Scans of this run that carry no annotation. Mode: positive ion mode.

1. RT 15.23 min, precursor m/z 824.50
mz,intensity
425.137,999
816.570,784
820.522,373
817.564,329
818.567,314
818.507,246
805.037,235
814.556,222
819.264,216
806.472,207
819.457,202
822.529,194
801.430,192
702.372,187
816.354,186
817.443,178
814.777,178
807.472,177
807.287,177
797.464,176
812.514,171
806.731,170
803.315,162
809.452,156
426.140,151
821.531,150
120.081,149
815.460,149
812.380,134
820.125,134
810.401,126
589.409,126
556.265,123

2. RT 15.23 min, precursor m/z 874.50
mz,intensity
860.606,999
416.215,543
861.603,445
120.079,431
854.520,413
859.287,349
870.464,317
702.332,278
136.077,272
870.326,253
703.342,243
867.491,236
866.448,236
862.607,219
865.473,219
852.480,209
556.278,209
863.531,203
852.584,202
862.438,194
845.841,192
865.299,187
786.402,186
864.539,186
860.285,186

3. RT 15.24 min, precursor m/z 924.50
mz,intensity
904.601,999
416.214,920
702.350,632
905.625,570
120.081,512
922.501,498
902.626,459
920.569,397
918.538,373
912.013,372
912.495,371
903.501,369
919.507,361
911.353,360
645.306,354
910.249,335
907.665,333
417.232,327
908.425,322
905.187,319
398.207,312
917.169,310
922.025,300
924.501,300
904.469,297
905.570,296
703.325,294
901.516,294
288.155,286
918.952,272
911.162,271
248.123,265

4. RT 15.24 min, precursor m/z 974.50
mz,intensity
416.216,999
702.349,658
248.127,629
120.081,559
970.603,490
969.563,470
965.523,430
963.504,362
971.685,354
967.535,344
944.486,340
684.346,337
136.078,327
972.458,327
972.579,317
398.205,307
964.952,306
963.104,303
968.416,296
969.329,296
971.065,278
147.079,269
970.151,268
703.364,261
970.037,259
963.848,248
969.748,247
556.274,247
798.423,243

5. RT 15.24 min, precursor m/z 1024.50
mz,intensity
416.215,999
702.349,435
120.082,324
1022.076,297
1008.092,289
1013.666,283
1024.505,279
1013.501,263
248.127,262
1014.572,262
1013.608,251
993.696,247
417.213,243
1008.650,243
147.077,239
136.075,233
398.207,228
1000.656,221
703.339,220
288.160,211
1006.715,209
1009.565,204
684.329,201
1010.618,196
798.394,187
1016.797,185
1007.631,184
645.315,184
1015.842,178
1006.995,172

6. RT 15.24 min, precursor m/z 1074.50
mz,intensity
416.214,999
702.334,525
703.361,296
815.412,288
1050.781,280
248.126,276
1061.421,254
740.310,229
684.331,220
1057.009,219
417.222,208
1062.808,206
1058.645,205
1059.063,204
147.077,202
1066.555,199
1052.592,198
556.273,194
136.077,182

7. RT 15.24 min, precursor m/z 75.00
mz,intensity
59.049,999
69.045,124
60.045,104
53.002,92
65.038,67
53.036,48
61.027,43
61.043,39
51.021,31

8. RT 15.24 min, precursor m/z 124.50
mz,intensity
118.084,999
59.048,294
73.062,207
122.096,142
58.066,117
59.070,98
65.038,89
108.078,87
72.081,76
114.093,73
121.025,72
91.053,60
79.055,56
117.056,52
88.013,50
95.081,46
89.055,45
100.075,45
77.039,45
55.052,44
119.089,44
60.048,44
109.011,43
51.023,40
120.079,39
84.957,38
81.032,37
106.066,37
116.071,35
61.030,35
111.090,35
67.052,34
69.066,32
115.046,32

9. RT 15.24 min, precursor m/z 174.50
mz,intensity
149.026,999
158.155,679
135.046,430
133.099,324
107.051,306
170.102,241
128.064,234
115.056,229
117.067,224
129.068,217
142.069,211
105.071,204
121.088,195
158.099,195
172.107,192
65.041,191
79.056,191
165.077,188
151.055,181
84.959,177
93.062,170
151.109,163
150.039,162
144.077,158
135.118,154
133.063,145
146.086,142
171.150,135
149.123,128
108.051,122
66.042,120
67.055,115
77.039,110
112.896,110
84.081,108
163.041,104

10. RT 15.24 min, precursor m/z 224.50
mz,intensity
149.025,999
205.160,529
159.067,361
165.058,309
220.181,272
193.162,244
217.112,235
214.256,229
211.173,221
91.054,206
93.071,180
195.114,180
214.094,178
77.039,178
219.175,174
129.069,165
121.031,156
69.069,152
209.058,148
131.097,148
162.079,145
121.067,138
119.086,137
177.056,132
207.037,132
67.054,131
141.001,131
189.116,131
125.098,127
133.102,123
179.106,122
177.127,121
158.027,120
146.097,120
109.102,119
95.085,119

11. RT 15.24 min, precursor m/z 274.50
mz,intensity
149.023,999
256.300,223
201.050,105
150.028,69
205.088,69
57.071,38
270.278,33

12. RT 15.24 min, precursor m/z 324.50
mz,intensity
312.326,999
98.984,991
277.215,894
314.340,811
174.991,597
209.118,530
311.187,408
251.000,388
237.113,371
313.329,345
295.225,334
112.896,299
255.129,294
307.240,288
279.219,268
293.207,264
252.996,224
301.136,209
278.222,208
133.098,204
317.113,202
313.192,196
259.196,194
287.203,193
261.192,189
135.116,171
294.195,171
285.215,164
269.139,163
313.251,160
263.161,157
229.185,157
320.288,156
149.024,155
317.220,155
91.054,153

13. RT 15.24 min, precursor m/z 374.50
mz,intensity
105.070,999
351.197,761
149.024,326
353.202,229
357.278,181
368.284,170
352.196,157
365.169,151
367.186,147
106.074,107
121.066,105
355.231,104
371.215,104
267.127,103
358.293,97
275.195,89
112.897,89
371.113,87
355.071,85
133.095,83
129.055,82
355.187,81
109.103,79
267.000,76
119.049,76
193.118,73
319.231,72
354.197,72
259.174,71
369.146,71
363.221,71
363.164,68
359.297,68
341.097,66
369.209,64
372.107,64

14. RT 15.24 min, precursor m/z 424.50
mz,intensity
409.168,999
387.182,670
105.071,337
267.127,301
185.119,280
121.067,272
410.172,258
419.237,217
388.186,202
411.196,151
417.230,131
415.275,128
357.282,117
415.171,108
221.087,106
407.270,100
295.109,95
416.312,87
408.206,83
405.221,79
147.066,78
414.294,75
413.247,75
249.117,72
411.280,72
359.241,72
207.033,71
418.243,70
119.050,68
404.229,67
112.897,66
285.137,66

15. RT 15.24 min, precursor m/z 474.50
mz,intensity
458.353,999
445.125,858
455.277,843
429.094,723
341.024,620
465.279,492
453.269,460
369.124,433
467.292,393
453.174,388
463.245,371
446.125,365
451.201,340
456.299,330
147.065,330
295.104,317
459.348,317
207.034,298
221.086,290
471.225,288
459.175,285
457.188,277
467.237,267
461.237,265
469.252,254
342.018,245
430.100,237
343.018,234
447.121,228
470.252,226
112.895,219
468.283,213
281.054,207
423.275,202
470.323,201
277.257,200

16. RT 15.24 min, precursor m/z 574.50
mz,intensity
551.256,999
559.326,948
561.323,868
565.330,751
553.286,708
571.298,654
569.192,552
363.310,516
563.304,513
557.285,472
555.274,454
569.302,451
543.339,448
572.317,433
557.424,400
554.277,399
564.323,376
365.304,376
562.324,366
561.249,355
567.237,349
367.324,339
570.383,330
345.281,322
569.256,322
558.293,318
568.331,311
557.356,309
570.166,292

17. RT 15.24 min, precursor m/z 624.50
mz,intensity
610.186,999
613.318,672
611.185,625
355.073,605
615.319,552
601.321,486
612.188,478
614.334,387
377.302,348
606.371,300
413.333,288
607.367,273
608.366,269
603.331,268
611.336,260
604.244,219
356.071,219
612.326,213
395.319,208
602.331,207
617.365,202
359.293,197
609.442,184
471.251,183
357.071,174
605.332,172
281.051,170
621.232,167
619.484,163
618.340,162
609.286,146
378.312,140
313.159,138
613.181,135
609.368,135

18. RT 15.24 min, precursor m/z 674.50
mz,intensity
459.349,999
651.357,887
661.396,645
664.348,623
670.411,602
655.306,595
651.287,559
165.091,555
441.336,536
657.353,530
429.085,510
672.363,455
669.256,443
653.318,438
442.342,434
409.162,426
663.324,418
460.355,387
671.317,375
668.396,361
467.347,361
655.457,347
659.385,328
341.020,324
666.295,317
662.395,316
515.317,309
665.243,305
355.071,298
653.398,269
221.085,268
430.095,264
672.295,261
666.433,260
667.367,260
177.107,257

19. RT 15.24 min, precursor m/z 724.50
mz,intensity
717.347,999
425.143,986
409.166,754
708.413,592
713.356,583
707.423,546
722.415,541
707.338,421
709.385,387
705.405,386
712.385,377
351.196,368
426.147,344
711.252,342
713.305,319
707.257,316
704.342,306
715.317,296
701.200,293
706.343,273
718.410,262
703.397,261
716.351,251
721.409,251
705.343,250
706.409,250
712.263,249
710.436,249
715.385,240
335.221,235

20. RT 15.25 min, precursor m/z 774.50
mz,intensity
772.541,999
758.570,977
184.073,743
409.162,696
759.569,635
757.402,595
759.218,489
758.221,470
769.452,436
761.368,394
761.207,365
770.525,358
737.473,340
751.441,305
763.428,280
767.329,270
765.273,269
762.377,260
766.457,230
758.992,229
762.234,211
756.441,211
761.586,210
750.430,209
752.350,201
410.164,197
768.475,193
425.138,186
760.212,182
760.368,182

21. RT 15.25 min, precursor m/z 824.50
mz,intensity
425.133,999
816.562,611
818.526,439
820.518,427
817.563,326
814.487,279
762.428,216
817.471,195
803.415,194
761.458,187
589.432,166
817.413,166
816.414,166
120.080,164
812.528,160
817.313,154
818.122,153
791.488,140
808.588,130
811.451,129
426.134,129
416.204,126
822.540,125
811.350,124
805.277,117
810.505,112
810.406,106
808.921,106
805.083,105

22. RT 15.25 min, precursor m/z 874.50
mz,intensity
860.591,999
861.587,489
120.079,383
860.293,372
865.544,370
869.535,305
871.512,303
856.551,302
416.218,299
872.517,294
871.462,293
871.847,285
865.424,274
852.577,262
868.918,245
859.306,234
862.619,233
866.450,233
780.313,223
864.515,215
857.547,214
854.470,212
799.455,205
864.324,194
855.082,193
852.422,184

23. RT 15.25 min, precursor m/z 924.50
mz,intensity
416.219,999
904.629,675
120.081,578
905.612,571
921.508,545
702.352,503
921.995,428
912.995,417
922.500,377
903.187,361
870.545,343
915.691,332
703.361,321
248.128,294
910.537,291
915.979,290
906.987,289
902.586,289
914.961,281
556.278,276
911.516,270
909.072,269
907.202,268
920.526,262
914.447,260
914.515,260
136.075,258
912.375,250
908.917,249

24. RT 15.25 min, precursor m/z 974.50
mz,intensity
416.217,999
120.081,659
969.586,624
967.777,538
972.184,494
970.590,482
702.338,466
961.915,454
248.128,434
136.078,431
957.479,423
703.346,419
967.544,415
645.334,410
963.516,403
957.093,379
962.163,371
971.207,362
970.038,360
970.943,360
960.511,358
954.900,357
960.153,347
972.481,340
398.205,336
288.155,329
958.460,326
968.675,316
684.323,312
417.217,305
815.445,301
968.532,295
971.098,295

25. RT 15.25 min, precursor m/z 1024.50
mz,intensity
416.213,999
1013.573,636
702.338,582
288.150,449
417.217,388
120.080,361
248.124,342
1009.536,317
703.348,311
1012.298,308
1017.079,293
574.283,282
1021.679,259
1000.681,257
1020.512,254
1007.507,251
1014.538,251
1022.894,245
740.317,243
1003.578,242
1010.517,235
1005.518,234
1008.536,227
1004.809,225

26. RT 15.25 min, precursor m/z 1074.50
mz,intensity
416.210,999
1054.616,484
702.343,421
288.157,364
1071.572,339
1057.629,331
1067.788,324
248.125,298
1059.335,284
1052.689,281
1070.350,276
1058.798,275
1043.528,272
1061.840,267
1055.638,243
1068.086,242
1067.500,236
1044.533,233
684.327,228
897.472,215

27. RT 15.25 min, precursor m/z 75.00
mz,intensity
59.049,999
53.002,225
69.043,160
60.050,101
61.030,70
53.039,65
71.051,65
60.080,49
54.035,47
51.021,46
72.040,32
65.037,31
63.030,30

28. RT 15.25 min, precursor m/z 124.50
mz,intensity
118.086,999
58.065,431
59.048,346
65.037,240
121.028,191
59.070,178
114.091,135
116.067,125
73.064,124
122.093,105
91.055,90
77.037,90
80.044,77
107.072,73
72.078,70
119.090,66
121.101,65
119.048,65
115.055,64
109.010,62
68.987,59
55.052,59
93.030,57
79.051,56
108.075,53
56.050,53
69.069,52
100.072,51
60.049,49
71.079,46
93.063,46
84.957,44
57.066,39
94.067,38
120.077,35
55.017,35

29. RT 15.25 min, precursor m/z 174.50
mz,intensity
149.024,999
158.155,988
135.044,586
151.099,429
150.028,403
159.082,284
132.079,277
135.102,271
91.055,258
84.959,242
159.153,239
133.065,236
73.066,230
170.099,228
158.097,220
115.057,219
102.096,214
77.039,212
107.049,211
164.149,206
162.106,205
145.105,202
119.061,199
105.072,195
65.039,188
152.146,179
141.072,173
167.107,169
163.039,167
128.060,157
55.055,146
121.030,144
125.988,139
142.078,139
107.080,136
93.069,134

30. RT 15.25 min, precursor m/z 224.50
mz,intensity
149.023,999
205.159,967
159.064,594
165.057,389
220.176,364
219.173,348
77.039,305
214.091,302
222.115,279
91.055,275
73.065,244
95.085,242
217.106,240
177.053,230
93.070,223
212.082,222
161.102,219
214.251,218
143.088,217
105.071,211
69.070,210
145.101,202
57.070,200
141.002,200
175.149,197
215.156,197
188.094,196
121.100,195
150.026,189
158.026,187
207.162,186
133.099,183
209.063,180
174.079,177
147.076,175
200.103,175

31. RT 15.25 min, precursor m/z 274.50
mz,intensity
149.023,999
256.301,243
150.025,108
201.049,94
121.028,49
257.305,45
205.085,41
57.070,36

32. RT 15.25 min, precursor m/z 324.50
mz,intensity
98.984,999
312.326,804
277.215,663
314.335,566
174.990,539
209.117,496
112.895,373
237.110,280
251.002,268
176.988,260
293.213,254
311.189,250
316.166,250
91.053,245
313.326,233
309.197,231
267.125,226
278.222,218
305.161,218
133.096,210
175.146,192
295.222,186
252.996,177
315.349,174
177.112,169
135.116,169
307.246,160
317.114,150
279.156,146
321.146,145
320.291,144
171.117,141
259.203,141
238.112,135
114.892,134
279.229,130

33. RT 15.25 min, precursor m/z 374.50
mz,intensity
105.070,999
351.194,739
367.192,349
149.023,239
357.282,231
353.202,213
352.196,210
354.234,154
121.067,149
368.285,148
355.251,135
129.056,126
358.284,125
369.172,122
365.167,115
119.050,112
333.262,110
355.067,108
359.298,101
335.226,89
369.241,88
362.305,87
106.074,80
173.111,79
355.163,78
259.169,76
321.253,74
364.295,74
267.120,73
350.146,73
167.035,72
360.230,70
349.234,69
85.029,69
363.120,68
359.178,65

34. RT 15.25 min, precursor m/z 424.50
mz,intensity
409.163,999
387.178,451
105.070,286
410.162,280
121.066,278
267.123,248
419.243,199
411.155,174
388.186,134
403.242,117
409.256,108
421.203,106
357.279,105
416.210,104
420.226,100
411.209,94
147.065,93
415.290,88
363.288,84
403.190,77
407.231,76
381.301,75
418.214,74
149.025,72
221.084,71
119.086,70
185.119,69
410.322,68
408.228,66
416.316,65
404.201,63
112.895,62
341.021,62
131.074,62

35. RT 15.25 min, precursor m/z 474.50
mz,intensity
341.018,999
458.345,933
445.117,931
455.269,614
429.090,546
453.219,488
459.191,451
453.174,442
465.275,440
467.279,428
147.065,423
446.122,393
469.253,369
464.263,346
460.309,344
454.314,336
430.081,321
423.273,319
221.084,313
207.032,312
295.102,297
471.225,296
451.197,296
451.260,295
281.052,286
184.072,269
462.140,245
456.285,244
447.114,242
369.125,238
467.231,234
465.338,227
343.018,224
416.298,220
466.230,219
279.236,217

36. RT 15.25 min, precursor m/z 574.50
mz,intensity
551.264,999
553.285,778
559.328,756
561.328,613
558.300,583
557.292,564
571.309,564
569.274,527
564.348,433
549.347,428
563.343,415
560.329,387
565.309,353
401.321,350
556.416,350
363.288,348
365.303,342
552.217,340
386.333,336
367.324,320
572.291,319
543.348,292
569.201,290
563.254,289
555.244,287
369.315,284
567.279,281
554.300,269
359.309,245
361.308,245

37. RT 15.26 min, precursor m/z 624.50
mz,intensity
610.184,999
355.072,813
613.319,741
611.184,666
615.315,638
612.185,537
603.323,433
377.306,408
601.322,400
613.204,349
611.340,347
356.072,309
359.298,287
616.308,284
614.336,267
313.154,267
606.361,253
221.086,247
612.318,242
605.332,229
415.279,206
471.251,184
571.356,183
413.333,179
609.297,177
607.360,173
414.323,169
395.315,169
610.319,168
617.327,162
435.313,160
396.317,159
616.190,158
618.308,158
608.246,156

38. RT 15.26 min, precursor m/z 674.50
mz,intensity
651.345,999
459.355,561
661.392,561
653.292,522
481.141,425
653.378,417
429.084,366
658.378,365
517.333,362
666.370,357
480.139,348
460.350,342
668.391,340
515.316,338
341.020,333
657.349,320
659.326,320
165.091,316
671.333,314
442.337,307
663.429,302
652.427,300
665.391,294
441.341,291
669.260,286
652.381,273
655.197,266
659.221,256
665.283,250
667.349,250
655.278,248
665.178,248

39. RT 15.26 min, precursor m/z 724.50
mz,intensity
708.429,999
717.349,846
707.349,802
409.161,740
425.132,714
705.407,631
706.394,605
719.358,595
722.420,586
705.335,537
716.420,489
713.243,472
715.410,421
710.458,420
720.383,410
335.222,398
716.353,395
711.406,395
493.357,383
712.333,355
702.373,339
497.332,330
498.351,330
713.404,317
710.387,315
709.343,314
707.435,314
713.321,303
703.342,301
720.442,291
709.436,290

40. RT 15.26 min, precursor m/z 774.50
mz,intensity
758.572,999
759.567,600
758.220,583
772.534,581
184.072,520
409.160,507
760.219,438
425.135,347
760.573,340
753.432,320
759.217,317
757.386,299
751.441,257
429.087,237
766.450,227
765.425,220
768.426,219
750.443,202
770.486,195
772.342,171
756.482,170
754.277,169
771.436,162
759.600,162
763.359,162
761.197,154
763.393,145
757.870,145
766.375,138

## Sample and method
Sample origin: Homo sapiens
Instrument: TripleTOF 5600+
Study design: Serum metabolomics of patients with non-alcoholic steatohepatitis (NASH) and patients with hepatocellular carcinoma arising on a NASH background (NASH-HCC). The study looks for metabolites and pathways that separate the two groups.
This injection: clinical group: NASH without carcinoma; method: SWATH positive mode; material: serum
Project: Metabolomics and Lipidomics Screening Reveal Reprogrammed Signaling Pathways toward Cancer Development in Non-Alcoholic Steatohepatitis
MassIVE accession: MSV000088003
